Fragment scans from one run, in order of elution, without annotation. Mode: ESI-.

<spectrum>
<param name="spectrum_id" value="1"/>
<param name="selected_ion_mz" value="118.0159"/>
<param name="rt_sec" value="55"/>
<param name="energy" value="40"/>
<moz>118.0159 100.9260 90.0100 66.0098 74.0249 88.8862 101.9622</moz>
<abundance>1.00 0.56 0.29 0.06 0.06 0.05 0.04</abundance>
</spectrum>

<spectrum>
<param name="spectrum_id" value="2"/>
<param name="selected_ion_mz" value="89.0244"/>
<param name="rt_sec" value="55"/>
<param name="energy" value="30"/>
<moz>89.0244 51.7056</moz>
<abundance>1.00 0.04</abundance>
</spectrum>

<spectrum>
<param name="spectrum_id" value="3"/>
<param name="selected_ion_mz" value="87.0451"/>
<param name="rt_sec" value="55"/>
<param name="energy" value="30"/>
<moz>87.0453 70.1852 52.0184</moz>
<abundance>1.00 0.34 0.32</abundance>
</spectrum>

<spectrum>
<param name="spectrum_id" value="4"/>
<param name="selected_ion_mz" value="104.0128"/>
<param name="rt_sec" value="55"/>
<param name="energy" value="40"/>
<moz>104.0130 54.7699 64.1284 81.6059 96.7927 64.3608</moz>
<abundance>1.00 0.06 0.05 0.05 0.05 0.05</abundance>
</spectrum>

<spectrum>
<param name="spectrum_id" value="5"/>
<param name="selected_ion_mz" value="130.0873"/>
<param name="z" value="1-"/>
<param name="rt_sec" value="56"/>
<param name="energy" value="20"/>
<moz>130.0874 123.7033</moz>
<abundance>1.00 0.04</abundance>
</spectrum>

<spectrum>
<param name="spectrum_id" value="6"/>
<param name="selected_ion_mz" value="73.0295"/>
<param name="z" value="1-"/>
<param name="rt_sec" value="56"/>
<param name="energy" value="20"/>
<moz>56.7123 60.7867 66.1585 60.3666</moz>
<abundance>1.00 0.98 0.91 0.91</abundance>
</spectrum>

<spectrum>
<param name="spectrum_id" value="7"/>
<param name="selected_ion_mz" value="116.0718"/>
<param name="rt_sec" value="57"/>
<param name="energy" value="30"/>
<moz>116.0717 99.9256</moz>
<abundance>1.00 0.61</abundance>
</spectrum>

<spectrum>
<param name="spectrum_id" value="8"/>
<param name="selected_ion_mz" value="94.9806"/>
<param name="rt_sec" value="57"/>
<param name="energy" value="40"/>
<moz>76.9700 94.9807</moz>
<abundance>1.00 0.93</abundance>
</spectrum>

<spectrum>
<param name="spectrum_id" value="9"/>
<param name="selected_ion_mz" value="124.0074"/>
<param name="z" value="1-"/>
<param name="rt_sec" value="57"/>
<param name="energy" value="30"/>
<moz>124.0073 79.9575 60.0255</moz>
<abundance>1.00 0.33 0.07</abundance>
</spectrum>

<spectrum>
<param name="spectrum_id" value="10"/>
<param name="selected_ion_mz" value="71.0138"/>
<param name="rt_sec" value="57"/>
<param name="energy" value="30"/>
<moz>71.0140 60.2384</moz>
<abundance>1.00 0.18</abundance>
</spectrum>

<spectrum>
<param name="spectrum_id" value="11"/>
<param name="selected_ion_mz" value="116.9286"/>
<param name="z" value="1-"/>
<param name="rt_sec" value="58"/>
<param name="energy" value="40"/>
<moz>100.9259 90.0098 66.0098 74.0247 61.0348 79.9922 95.0034</moz>
<abundance>1.00 0.81 0.19 0.13 0.10 0.09 0.09</abundance>
</spectrum>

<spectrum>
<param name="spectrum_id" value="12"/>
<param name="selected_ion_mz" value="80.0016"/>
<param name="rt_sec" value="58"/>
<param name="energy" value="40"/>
<moz>80.0016 51.2006 62.3635 70.0705 76.4248</moz>
<abundance>1.00 0.16 0.15 0.14 0.13</abundance>
</spectrum>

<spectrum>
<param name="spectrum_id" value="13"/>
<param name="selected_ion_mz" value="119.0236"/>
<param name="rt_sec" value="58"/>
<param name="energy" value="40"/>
<moz>76.9701 66.0098 94.9811 92.0131 93.0207 101.9241 117.0015 60.9752 79.9573 101.0068</moz>
<abundance>1.00 0.63 0.27 0.17 0.17 0.12 0.10 0.08 0.07 0.07</abundance>
</spectrum>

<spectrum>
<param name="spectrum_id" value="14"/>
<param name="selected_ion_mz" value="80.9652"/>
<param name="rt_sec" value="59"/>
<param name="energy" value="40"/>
<moz>80.9653 64.9022</moz>
<abundance>1.00 0.01</abundance>
</spectrum>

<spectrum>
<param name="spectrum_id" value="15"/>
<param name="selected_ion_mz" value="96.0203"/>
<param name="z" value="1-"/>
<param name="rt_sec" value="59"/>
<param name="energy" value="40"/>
<moz>96.0204 53.9589</moz>
<abundance>1.00 0.02</abundance>
</spectrum>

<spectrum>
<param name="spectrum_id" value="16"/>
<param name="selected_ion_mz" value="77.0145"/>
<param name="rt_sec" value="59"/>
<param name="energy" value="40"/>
<moz>53.9970</moz>
<abundance>1.00</abundance>
</spectrum>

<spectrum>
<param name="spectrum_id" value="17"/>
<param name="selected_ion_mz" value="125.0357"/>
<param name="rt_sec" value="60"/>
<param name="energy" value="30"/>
<moz>125.0357 59.0139 104.0359</moz>
<abundance>1.00 0.24 0.17</abundance>
</spectrum>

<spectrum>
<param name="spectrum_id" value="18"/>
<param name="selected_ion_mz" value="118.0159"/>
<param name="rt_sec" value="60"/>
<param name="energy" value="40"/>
<moz>118.0158 90.0097 100.9258 74.0248 66.0098</moz>
<abundance>1.00 0.37 0.26 0.11 0.07</abundance>
</spectrum>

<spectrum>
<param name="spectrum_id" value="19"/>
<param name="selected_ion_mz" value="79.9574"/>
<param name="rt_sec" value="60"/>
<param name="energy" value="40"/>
<moz>80.0016 79.9574</moz>
<abundance>1.00 0.23</abundance>
</spectrum>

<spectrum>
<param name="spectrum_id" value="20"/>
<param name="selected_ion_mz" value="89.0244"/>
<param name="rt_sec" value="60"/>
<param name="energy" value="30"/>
<moz>89.0245 69.7266</moz>
<abundance>1.00 0.04</abundance>
</spectrum>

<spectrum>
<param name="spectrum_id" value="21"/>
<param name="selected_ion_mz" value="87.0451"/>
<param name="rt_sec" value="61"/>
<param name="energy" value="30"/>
<moz>87.0455 76.3644 52.3800 57.4622</moz>
<abundance>1.00 0.31 0.29 0.28</abundance>
</spectrum>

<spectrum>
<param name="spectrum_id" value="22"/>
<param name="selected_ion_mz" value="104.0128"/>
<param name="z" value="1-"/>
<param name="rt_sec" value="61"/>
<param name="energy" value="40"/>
<moz>104.0128 88.3459 61.8161 80.7413</moz>
<abundance>1.00 0.05 0.04 0.04</abundance>
</spectrum>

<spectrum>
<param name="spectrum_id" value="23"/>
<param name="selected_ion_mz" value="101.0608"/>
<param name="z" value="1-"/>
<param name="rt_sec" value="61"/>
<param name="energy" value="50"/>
<moz>101.0609 55.0406 90.6881</moz>
<abundance>1.00 0.09 0.07</abundance>
</spectrum>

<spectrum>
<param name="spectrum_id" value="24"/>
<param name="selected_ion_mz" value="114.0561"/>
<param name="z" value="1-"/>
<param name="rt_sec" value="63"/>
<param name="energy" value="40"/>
<moz>114.0562 90.2764</moz>
<abundance>1.00 0.13</abundance>
</spectrum>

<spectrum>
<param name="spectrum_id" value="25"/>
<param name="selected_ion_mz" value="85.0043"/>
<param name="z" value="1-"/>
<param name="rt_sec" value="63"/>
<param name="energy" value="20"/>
<moz>51.8713 55.0399 81.1771 70.0149</moz>
<abundance>1.00 0.88 0.88 0.85</abundance>
</spectrum>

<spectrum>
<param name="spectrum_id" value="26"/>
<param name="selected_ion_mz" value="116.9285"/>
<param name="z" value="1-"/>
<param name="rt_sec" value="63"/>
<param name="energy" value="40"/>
<moz>100.9261 90.0099 74.0251 64.3340</moz>
<abundance>1.00 0.42 0.11 0.11</abundance>
</spectrum>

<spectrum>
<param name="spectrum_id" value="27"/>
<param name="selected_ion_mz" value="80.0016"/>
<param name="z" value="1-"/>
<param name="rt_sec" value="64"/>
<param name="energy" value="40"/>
<moz>80.0017 79.9575</moz>
<abundance>1.00 0.06</abundance>
</spectrum>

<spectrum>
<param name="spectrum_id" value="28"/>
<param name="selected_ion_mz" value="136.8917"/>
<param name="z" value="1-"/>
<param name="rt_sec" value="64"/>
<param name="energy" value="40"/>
<moz>136.8920 99.9259 93.0458 93.0346 79.9577 66.0099 79.8791 56.0249 87.9022</moz>
<abundance>1.00 0.04 0.04 0.04 0.03 0.03 0.02 0.02 0.02</abundance>
</spectrum>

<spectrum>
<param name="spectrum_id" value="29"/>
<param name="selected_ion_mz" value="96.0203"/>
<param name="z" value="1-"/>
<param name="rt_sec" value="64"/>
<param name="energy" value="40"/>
<moz>96.0203 51.5063</moz>
<abundance>1.00 0.09</abundance>
</spectrum>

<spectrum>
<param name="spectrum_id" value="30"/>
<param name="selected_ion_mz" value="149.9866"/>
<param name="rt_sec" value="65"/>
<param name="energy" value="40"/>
<moz>149.9868 133.0161 126.0312</moz>
<abundance>1.00 0.75 0.11</abundance>
</spectrum>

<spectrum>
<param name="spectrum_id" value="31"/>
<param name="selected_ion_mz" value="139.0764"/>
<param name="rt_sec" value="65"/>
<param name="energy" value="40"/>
<moz>139.0765 139.0072 138.8912</moz>
<abundance>1.00 0.04 0.01</abundance>
</spectrum>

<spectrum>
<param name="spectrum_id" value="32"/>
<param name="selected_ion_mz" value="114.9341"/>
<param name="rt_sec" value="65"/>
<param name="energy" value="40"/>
<moz>114.9341 97.9314 71.0504 88.0121 50.0438</moz>
<abundance>1.00 0.19 0.08 0.05 0.04</abundance>
</spectrum>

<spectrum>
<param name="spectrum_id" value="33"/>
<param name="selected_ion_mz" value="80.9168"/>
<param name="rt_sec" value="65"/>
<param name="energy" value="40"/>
<moz>80.9168 63.9438 70.0028</moz>
<abundance>1.00 0.04 0.03</abundance>
</spectrum>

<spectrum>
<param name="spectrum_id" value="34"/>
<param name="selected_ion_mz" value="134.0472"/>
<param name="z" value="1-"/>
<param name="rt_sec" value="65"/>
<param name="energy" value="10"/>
<moz>134.0473 107.0364</moz>
<abundance>1.00 0.01</abundance>
</spectrum>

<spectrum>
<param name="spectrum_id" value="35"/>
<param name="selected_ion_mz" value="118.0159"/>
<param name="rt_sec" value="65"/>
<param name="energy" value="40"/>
<moz>118.0159 100.9260 90.0098 74.0248 66.0100 64.0069 62.9100</moz>
<abundance>1.00 0.45 0.31 0.07 0.07 0.04 0.04</abundance>
</spectrum>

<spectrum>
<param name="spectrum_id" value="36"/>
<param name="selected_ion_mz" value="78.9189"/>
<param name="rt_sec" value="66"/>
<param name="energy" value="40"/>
<moz>78.9189 79.0177 78.9590</moz>
<abundance>1.00 0.37 0.04</abundance>
</spectrum>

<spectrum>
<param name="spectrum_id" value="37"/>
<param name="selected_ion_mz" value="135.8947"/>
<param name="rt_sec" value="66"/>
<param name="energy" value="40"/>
<moz>135.8949 93.0208 66.0100 61.9886 109.0160 108.0314 98.9913</moz>
<abundance>1.00 0.29 0.13 0.11 0.07 0.06 0.04</abundance>
</spectrum>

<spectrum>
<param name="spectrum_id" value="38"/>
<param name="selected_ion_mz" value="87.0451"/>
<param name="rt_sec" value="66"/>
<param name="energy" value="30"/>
<moz>87.0454 60.5009 70.2828</moz>
<abundance>1.00 0.28 0.26</abundance>
</spectrum>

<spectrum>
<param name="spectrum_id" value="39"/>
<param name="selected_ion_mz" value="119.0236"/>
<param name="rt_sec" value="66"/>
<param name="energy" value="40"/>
<moz>76.9700 66.0098 94.9805 93.0205 92.0126 79.9574 101.9242 117.0015 101.0064 61.9887 60.9753 67.0170</moz>
<abundance>1.00 0.64 0.26 0.25 0.18 0.15 0.13 0.10 0.09 0.08 0.07 0.06</abundance>
</spectrum>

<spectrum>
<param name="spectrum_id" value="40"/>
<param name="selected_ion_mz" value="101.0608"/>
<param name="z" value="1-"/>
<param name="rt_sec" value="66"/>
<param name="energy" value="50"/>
<moz>101.0609 94.3731</moz>
<abundance>1.00 0.06</abundance>
</spectrum>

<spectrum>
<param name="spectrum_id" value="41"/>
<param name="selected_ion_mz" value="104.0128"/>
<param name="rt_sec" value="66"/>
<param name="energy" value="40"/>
<moz>104.0130 55.4301</moz>
<abundance>1.00 0.04</abundance>
</spectrum>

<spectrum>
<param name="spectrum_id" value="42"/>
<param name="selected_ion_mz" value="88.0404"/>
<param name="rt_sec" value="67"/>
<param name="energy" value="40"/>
<moz>88.0404 50.7981</moz>
<abundance>1.00 0.07</abundance>
</spectrum>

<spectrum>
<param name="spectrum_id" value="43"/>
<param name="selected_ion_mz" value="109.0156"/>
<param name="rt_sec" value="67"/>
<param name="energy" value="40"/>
<moz>109.0155 66.0099 85.4085 81.6832</moz>
<abundance>1.00 0.07 0.05 0.05</abundance>
</spectrum>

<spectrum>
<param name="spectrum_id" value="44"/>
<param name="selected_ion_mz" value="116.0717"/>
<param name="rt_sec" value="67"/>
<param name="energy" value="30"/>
<moz>116.0717 99.9259</moz>
<abundance>1.00 0.51</abundance>
</spectrum>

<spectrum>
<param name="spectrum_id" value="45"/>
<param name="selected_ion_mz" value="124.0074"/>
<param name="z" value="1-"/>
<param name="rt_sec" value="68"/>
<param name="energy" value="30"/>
<moz>124.0074 79.9572 50.9368 64.9413 59.8923</moz>
<abundance>1.00 0.31 0.06 0.05 0.04</abundance>
</spectrum>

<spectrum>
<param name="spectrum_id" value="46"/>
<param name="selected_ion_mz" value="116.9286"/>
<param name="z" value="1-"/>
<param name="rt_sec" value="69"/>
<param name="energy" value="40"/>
<moz>100.9260 90.0097 66.0097 74.0247</moz>
<abundance>1.00 0.91 0.25 0.12</abundance>
</spectrum>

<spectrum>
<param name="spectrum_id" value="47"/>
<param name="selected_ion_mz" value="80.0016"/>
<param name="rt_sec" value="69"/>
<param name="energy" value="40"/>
<moz>80.0016 53.5087</moz>
<abundance>1.00 0.02</abundance>
</spectrum>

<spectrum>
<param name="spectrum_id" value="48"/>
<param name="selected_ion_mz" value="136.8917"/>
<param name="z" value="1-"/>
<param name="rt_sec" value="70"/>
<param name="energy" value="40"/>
<moz>136.8918 99.9258 79.9574 81.9531 93.0344 57.9175 82.1130</moz>
<abundance>1.00 0.04 0.03 0.03 0.02 0.01 0.01</abundance>
</spectrum>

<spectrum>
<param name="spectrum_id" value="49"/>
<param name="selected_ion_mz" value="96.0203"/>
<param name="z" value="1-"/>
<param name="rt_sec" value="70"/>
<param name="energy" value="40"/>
<moz>96.0204 77.9706</moz>
<abundance>1.00 0.03</abundance>
</spectrum>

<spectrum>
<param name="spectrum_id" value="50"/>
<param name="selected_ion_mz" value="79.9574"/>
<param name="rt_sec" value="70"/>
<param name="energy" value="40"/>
<moz>79.9574 73.2128 59.4815</moz>
<abundance>1.00 0.21 0.19</abundance>
</spectrum>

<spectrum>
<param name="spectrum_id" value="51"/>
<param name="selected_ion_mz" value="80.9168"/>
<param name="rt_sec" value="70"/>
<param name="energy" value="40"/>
<moz>80.9168 66.5732</moz>
<abundance>1.00 0.05</abundance>
</spectrum>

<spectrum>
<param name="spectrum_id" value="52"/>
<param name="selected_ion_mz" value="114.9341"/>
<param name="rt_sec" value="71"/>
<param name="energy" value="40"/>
<moz>114.9344 97.9316 71.0141</moz>
<abundance>1.00 0.22 0.05</abundance>
</spectrum>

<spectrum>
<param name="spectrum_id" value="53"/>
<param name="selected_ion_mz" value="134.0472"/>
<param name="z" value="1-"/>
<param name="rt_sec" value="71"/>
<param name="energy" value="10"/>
<moz>134.0473 134.0120 134.0894 134.0258 134.0740 134.0684 134.0221</moz>
<abundance>1.00 0.01 0.01 0.01 0.01 0.01 0.01</abundance>
</spectrum>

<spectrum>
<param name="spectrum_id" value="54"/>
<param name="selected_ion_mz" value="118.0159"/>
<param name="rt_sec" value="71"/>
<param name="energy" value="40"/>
<moz>118.0158 100.9259 90.0099 66.0098</moz>
<abundance>1.00 0.38 0.32 0.08</abundance>
</spectrum>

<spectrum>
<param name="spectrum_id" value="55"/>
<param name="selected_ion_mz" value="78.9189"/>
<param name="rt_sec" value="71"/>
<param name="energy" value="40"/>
<moz>78.9189 71.2005</moz>
<abundance>1.00 0.05</abundance>
</spectrum>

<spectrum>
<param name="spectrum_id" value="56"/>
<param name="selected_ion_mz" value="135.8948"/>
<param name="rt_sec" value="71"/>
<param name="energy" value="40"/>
<moz>135.8949 93.0210 61.9884 66.0100 109.0161 108.0317 86.9389</moz>
<abundance>1.00 0.37 0.16 0.14 0.08 0.07 0.07</abundance>
</spectrum>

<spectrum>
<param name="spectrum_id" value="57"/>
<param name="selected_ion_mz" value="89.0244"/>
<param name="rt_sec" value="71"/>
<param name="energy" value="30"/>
<moz>89.0245</moz>
<abundance>1.00</abundance>
</spectrum>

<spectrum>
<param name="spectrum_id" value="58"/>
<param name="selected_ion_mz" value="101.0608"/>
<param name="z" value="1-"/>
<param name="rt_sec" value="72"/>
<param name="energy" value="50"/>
<moz>101.0609 78.7461</moz>
<abundance>1.00 0.07</abundance>
</spectrum>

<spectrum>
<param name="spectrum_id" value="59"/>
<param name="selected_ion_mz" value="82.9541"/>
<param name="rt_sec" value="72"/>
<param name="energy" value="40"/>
<moz>82.9542 66.9593</moz>
<abundance>1.00 0.02</abundance>
</spectrum>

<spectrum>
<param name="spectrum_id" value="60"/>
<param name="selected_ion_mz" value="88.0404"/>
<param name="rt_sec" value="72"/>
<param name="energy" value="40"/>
<moz>88.0405 84.5983</moz>
<abundance>1.00 0.08</abundance>
</spectrum>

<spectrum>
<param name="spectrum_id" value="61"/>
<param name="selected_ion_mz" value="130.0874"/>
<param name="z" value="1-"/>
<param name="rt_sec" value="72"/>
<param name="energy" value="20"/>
<moz>130.0875 100.9773</moz>
<abundance>1.00 0.04</abundance>
</spectrum>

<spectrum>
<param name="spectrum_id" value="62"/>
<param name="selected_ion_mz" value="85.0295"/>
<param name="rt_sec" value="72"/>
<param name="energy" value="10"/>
<moz>85.0294 57.9935</moz>
<abundance>1.00 0.18</abundance>
</spectrum>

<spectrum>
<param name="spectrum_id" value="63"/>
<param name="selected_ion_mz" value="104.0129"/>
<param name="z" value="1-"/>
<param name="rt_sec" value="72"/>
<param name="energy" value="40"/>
<moz>104.0129 60.7217 64.6594</moz>
<abundance>1.00 0.05 0.05</abundance>
</spectrum>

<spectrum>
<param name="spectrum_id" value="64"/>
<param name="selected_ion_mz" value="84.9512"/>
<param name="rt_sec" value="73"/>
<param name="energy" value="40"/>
<moz>84.9512 57.9935 68.9561 50.0534</moz>
<abundance>1.00 0.03 0.02 0.01</abundance>
</spectrum>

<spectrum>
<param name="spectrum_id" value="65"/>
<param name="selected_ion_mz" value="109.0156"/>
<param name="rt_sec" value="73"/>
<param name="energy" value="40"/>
<moz>109.0156 66.0101 53.9941</moz>
<abundance>1.00 0.07 0.06</abundance>
</spectrum>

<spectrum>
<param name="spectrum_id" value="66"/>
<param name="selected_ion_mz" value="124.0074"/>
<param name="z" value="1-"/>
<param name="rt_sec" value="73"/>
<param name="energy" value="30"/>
<moz>124.0072 79.9574 85.2759</moz>
<abundance>1.00 0.36 0.07</abundance>
</spectrum>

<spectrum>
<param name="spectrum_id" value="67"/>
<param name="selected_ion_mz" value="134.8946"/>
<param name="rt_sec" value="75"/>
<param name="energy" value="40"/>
<moz>134.8946 66.0097 108.0316 93.0207 99.9255 80.9651 108.0399 92.0255</moz>
<abundance>1.00 0.19 0.11 0.07 0.03 0.02 0.02 0.01</abundance>
</spectrum>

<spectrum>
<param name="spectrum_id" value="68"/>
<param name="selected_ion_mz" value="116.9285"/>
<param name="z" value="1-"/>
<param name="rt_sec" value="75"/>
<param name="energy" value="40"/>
<moz>100.9259 90.0097 66.0099 74.0247</moz>
<abundance>1.00 0.71 0.17 0.15</abundance>
</spectrum>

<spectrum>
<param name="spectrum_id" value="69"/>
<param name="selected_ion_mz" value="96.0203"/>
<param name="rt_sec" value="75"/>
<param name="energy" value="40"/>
<moz>96.0203 62.3211 90.6604</moz>
<abundance>1.00 0.03 0.03</abundance>
</spectrum>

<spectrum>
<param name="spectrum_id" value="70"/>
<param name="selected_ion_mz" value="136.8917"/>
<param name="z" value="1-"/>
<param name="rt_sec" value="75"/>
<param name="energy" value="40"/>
<moz>136.8918 99.9260 79.9575 93.0458 80.9653 76.0126 93.0348</moz>
<abundance>1.00 0.06 0.06 0.04 0.04 0.03 0.03</abundance>
</spectrum>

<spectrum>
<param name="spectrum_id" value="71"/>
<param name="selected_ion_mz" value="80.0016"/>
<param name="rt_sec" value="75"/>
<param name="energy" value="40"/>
<moz>80.0017 79.9575 79.6107</moz>
<abundance>1.00 0.61 0.18</abundance>
</spectrum>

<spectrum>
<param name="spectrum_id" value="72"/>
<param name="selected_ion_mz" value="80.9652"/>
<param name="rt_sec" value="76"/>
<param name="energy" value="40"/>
<moz>80.9170 80.9654 81.0053 81.0223</moz>
<abundance>1.00 0.22 0.08 0.07</abundance>
</spectrum>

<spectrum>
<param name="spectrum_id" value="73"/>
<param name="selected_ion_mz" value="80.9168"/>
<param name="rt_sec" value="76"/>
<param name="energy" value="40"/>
<moz>80.9169 80.9653 81.0221 81.0049</moz>
<abundance>1.00 0.19 0.09 0.06</abundance>
</spectrum>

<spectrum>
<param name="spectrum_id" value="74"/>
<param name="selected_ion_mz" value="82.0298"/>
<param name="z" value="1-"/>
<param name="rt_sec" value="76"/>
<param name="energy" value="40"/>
<moz>82.0296 70.0671</moz>
<abundance>1.00 0.04</abundance>
</spectrum>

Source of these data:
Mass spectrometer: Thermo Orbitrap Exploris 120
Sample: run type: pooled QC; material: Colon; chromatography: HILIC; Premier ZHILIC column (2.1 × 100 mm, 1.7 μm)
Title: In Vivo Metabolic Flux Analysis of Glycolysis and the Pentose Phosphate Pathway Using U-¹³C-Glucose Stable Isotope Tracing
